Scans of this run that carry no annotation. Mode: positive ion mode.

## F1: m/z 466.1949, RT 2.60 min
abundant (>30%)	129.105,155.044,306.140,351.171,370.887,377.185,449.163,466.194
less abundant (10-30%)	110.065,165.056,186.126,219.134,250.060,278.080,284.865,315.205,332.865,352.875,355.841,359.884,386.899,390.022

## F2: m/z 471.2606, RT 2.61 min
abundant (>30%)	186.089,215.140,216.147
less abundant (10-30%)	101.070,130.086,147.079,155.084,167.126,172.110,187.087,212.107,226.128,230.931,316.850,326.189,327.196,347.687,354.873,368.315,378.688,380.406,462.162

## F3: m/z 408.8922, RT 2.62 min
abundant (>30%)	127.088,129.103,131.082,147.114,159.077,199.110,216.097,226.115,226.157,245.170,323.206,363.146,366.210,387.209
less abundant (10-30%)	242.162,291.881,312.142,314.810,351.197,354.393,370.882,405.181

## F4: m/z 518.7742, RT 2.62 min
abundant (>30%)	155.084,165.107,215.142,217.119,252.139,304.157,315.806,329.797,363.366,395.485,450.226,458.021,470.241,476.750,491.749,492.767,498.504,503.925,510.747,517.267
less abundant (10-30%)	202.081,235.097

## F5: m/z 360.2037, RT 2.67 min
abundant (>30%)	129.102,185.097,244.167
less abundant (10-30%)	120.080,130.063,131.081,141.102,147.112,169.097,186.092,186.124,194.094,213.086,223.108,297.201,302.895,310.927,320.904,325.174,334.180,338.912,358.198

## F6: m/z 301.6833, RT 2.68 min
abundant (>30%)	129.103,143.119,147.115,152.057,189.075,217.974,240.136,271.154
less abundant (10-30%)	146.003,166.065,169.050,197.128,212.917,227.070,230.934,231.104,239.151,260.053,280.072,282.127,284.922,295.135

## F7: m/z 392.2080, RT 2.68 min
abundant (>30%)	116.072,127.038,127.089,129.104,141.102,166.089,204.136,217.086,226.155,229.161,230.140,236.756,242.098,277.886,315.179,317.382,319.729,338.147,354.163,355.190,361.090,372.233

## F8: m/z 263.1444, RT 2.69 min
abundant (>30%)	104.053,112.096,115.038,116.034,120.085,120.104,121.037,122.075,129.104,136.975,138.995,140.001,159.089,180.929,182.075,208.925,209.108,226.163,236.961,240.949,241.119,242.924

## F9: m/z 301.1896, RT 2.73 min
abundant (>30%)	129.103,195.077,213.092,272.135
less abundant (10-30%)	120.081,127.091,130.109,147.113,165.107,187.144,197.103,200.153,201.155,227.124,230.930,235.119,240.137,248.153,254.124,258.147,273.140,289.165

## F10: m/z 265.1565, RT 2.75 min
abundant (>30%)	120.081
less abundant (10-30%)	95.087,104.063,119.073,121.083,124.089,129.105,152.072,158.996,160.904,161.058,169.027,183.154,184.149,193.097,198.915,239.936,248.069
low abundance (<10%)	139.051,180.946,187.044,195.121

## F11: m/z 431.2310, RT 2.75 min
abundant (>30%)	118.084,120.078,129.103,141.102,169.099,175.075,182.079,199.107,215.138,217.118,219.102,227.112,229.158,246.184,278.131,300.119,310.179,341.185,357.258,374.207,387.192,395.713

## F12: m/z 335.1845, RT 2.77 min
abundant (>30%)	102.062,110.072,120.065,129.103,130.064,130.104,136.078,152.084,188.071,209.107,235.113,247.114,270.125,276.890,281.123,294.187,320.138
less abundant (10-30%)	126.094,130.088,138.090,184.084,263.110

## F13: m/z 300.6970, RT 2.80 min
abundant (>30%)	102.053,110.070,116.087,120.082,127.091,129.103,136.075,143.118,169.098,197.130,220.125,234.106,265.145,275.130
less abundant (10-30%)	133.085,193.072,195.074,200.022,221.091,230.097,245.079,248.945

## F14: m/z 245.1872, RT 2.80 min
abundant (>30%)	93.068,94.065,120.083,125.071,126.060,129.021,129.100,139.101,140.086,147.996,160.062,162.938,166.003,170.971,176.059,190.916,198.920,203.000,203.914,210.076,232.923,236.951

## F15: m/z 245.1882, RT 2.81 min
abundant (>30%)	101.950,103.051,110.069,120.082,122.970,124.015,129.103,130.090,130.106,133.069,142.017,150.031,152.962,153.003,154.061,165.032,171.015,178.101,194.913,194.985,242.085
less abundant (10-30%)	179.968

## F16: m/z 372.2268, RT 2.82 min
abundant (>30%)	129.103,141.069
less abundant (10-30%)	110.070,113.070,115.087,136.078,158.093,186.093,195.116,200.144,228.137,240.135,242.147,243.170,283.181,298.145,328.203,336.882,354.886
low abundance (<10%)	147.115,246.149,312.916

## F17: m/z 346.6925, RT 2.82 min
abundant (>30%)	201.126,303.147
less abundant (10-30%)	110.071,118.088,119.050,136.076,155.083,156.101,172.108,183.113,187.106,202.125,219.135,228.135,256.129,258.145,304.148,305.158,320.174,321.176
low abundance (<10%)	112.088,185.106

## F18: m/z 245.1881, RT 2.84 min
abundant (>30%)	103.055,104.057,112.052,119.070,120.083,121.083,124.051,129.102,132.104,133.051,134.074,137.057,139.091,141.108,151.065,162.050,166.989,192.959,219.048,230.947,234.148,234.950

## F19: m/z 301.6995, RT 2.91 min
abundant (>30%)	129.101,143.084,147.113,173.131,260.198
less abundant (10-30%)	110.070,115.087,120.080,128.107,130.087,132.102,136.078,144.113,157.136,170.070,185.130,197.135,201.127,230.931,244.924,256.168,261.201

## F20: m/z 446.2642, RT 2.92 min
abundant (>30%)	110.071,120.082,171.078,188.106,198.091,215.138,261.108,305.110
less abundant (10-30%)	114.053,129.104,136.078,159.093,199.183,201.124,203.102,213.100,225.139,244.138,274.112,285.117,298.146,339.127

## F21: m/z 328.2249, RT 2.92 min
abundant (>30%)	118.951,120.082,129.103,130.089,132.109,136.079,143.034,168.004,197.099,225.167,229.156,230.158,233.023,233.097,240.121,242.945,253.173,254.124,258.911,269.051,281.005,306.103

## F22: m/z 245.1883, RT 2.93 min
abundant (>30%)	103.053,110.073,115.087,130.067,132.100,134.074,136.054,138.114,140.004,161.003,163.012,167.013,181.024,182.021,185.084,199.078,208.056,211.049,220.104,222.087,230.922,238.084

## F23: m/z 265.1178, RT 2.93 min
abundant (>30%)	96.079,110.071,116.070,120.081,185.039,203.042,254.063
less abundant (10-30%)	119.059,120.010,126.023,129.105,134.942,160.012,165.071,167.017,169.017,181.029,184.030,185.117,211.043,229.048,239.936

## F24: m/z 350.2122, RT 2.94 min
abundant (>30%)	106.065,129.102,160.041,192.050,227.113
less abundant (10-30%)	107.068,110.071,115.086,118.066,136.074,157.104,164.052,174.059,182.102,183.116,183.152,244.147,244.170,251.095,261.100,301.128,329.187

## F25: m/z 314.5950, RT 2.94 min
abundant (>30%)	110.072,118.084,120.081,128.006,129.101,136.075,147.113,155.080,189.083,209.079,236.073,239.016,242.091,244.950,245.084,253.168,260.202,267.067,276.907,287.017,292.909,310.070

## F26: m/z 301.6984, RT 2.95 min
abundant (>30%)	120.080,129.104,136.076,144.081,159.093,197.106,214.130
less abundant (10-30%)	112.087,115.088,119.050,142.124,147.045,153.100,156.104,165.055,170.067,182.085,198.104,226.126,243.135,253.168,270.123

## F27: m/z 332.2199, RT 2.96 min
abundant (>30%)	110.070,129.103,147.113,155.118,195.150,210.115,243.170,260.196,282.701,322.157
less abundant (10-30%)	109.029,118.084,126.092,132.102,196.154,197.111,213.130,221.104,229.154,239.116,242.183,276.096

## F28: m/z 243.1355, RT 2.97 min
abundant (>30%)	93.047,97.990,107.051,111.078,112.058,113.078,120.082,121.995,123.031,139.094,148.037,149.032,151.016,151.932,154.052,163.118,165.023,178.125,200.949,213.110,224.063,236.071

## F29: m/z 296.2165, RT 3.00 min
abundant (>30%)	110.072,129.104,141.103,158.118
less abundant (10-30%)	98.097,104.057,116.071,116.106,120.078,136.079,141.128,159.092,174.147,186.085,204.073,230.079,232.100,238.172,243.209,253.122,263.132,276.918

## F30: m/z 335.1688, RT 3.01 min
abundant (>30%)	120.083,129.103,130.087,136.076,146.060,147.114,169.137,191.120,251.104
less abundant (10-30%)	127.086,156.086,188.069,197.133,217.136,225.086,226.118,229.156,237.132,240.141,244.129,278.151,295.103

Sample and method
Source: Homo sapiens
Instrument: maXis
Extract: ethyl acetate then methanol
Method: maXis qTOF, positive mode
Material: sputum
Clinical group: cystic fibrosis
Dataset: 4y longitudinal
Keywords: cystic fibrosis, sputum
Accession: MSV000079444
